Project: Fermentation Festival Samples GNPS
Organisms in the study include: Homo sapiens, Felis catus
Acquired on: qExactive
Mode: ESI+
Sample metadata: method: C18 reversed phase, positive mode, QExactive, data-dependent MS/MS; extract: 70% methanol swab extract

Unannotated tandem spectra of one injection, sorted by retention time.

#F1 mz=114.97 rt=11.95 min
114.9718, 76 / 115.0758, 38 / 115.0949, 100

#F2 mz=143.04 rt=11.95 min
101.9505, 3 / 102.0133, 14 / 107.0857, 4 / 113.9639, 15 / 114.9652, 30 / 116.9664, 8 / 117.9663, 12 / 118.9631, 5 / 120.0237, 100 / 125.0962, 9 / 131.9744, 3 / 132.9761, 9 / 140.9822, 4

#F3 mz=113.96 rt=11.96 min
108.9584, 6 / 113.9639, 100

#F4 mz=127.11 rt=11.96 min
103.9562, 7 / 109.0649, 34 / 109.1015, 100 / 116.9664, 40 / 127.1121, 27

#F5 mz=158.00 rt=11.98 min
102.0917, 4 / 106.9922, 81 / 111.9686, 36 / 125.0026, 100 / 129.9787, 8 / 139.9636, 5 / 158.0028, 4

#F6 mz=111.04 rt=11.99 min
111.0445, 58 / 111.0809, 100

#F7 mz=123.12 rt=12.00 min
100.0247, 25 / 105.0340, 29 / 116.9664, 32 / 117.9663, 100 / 123.1171, 98
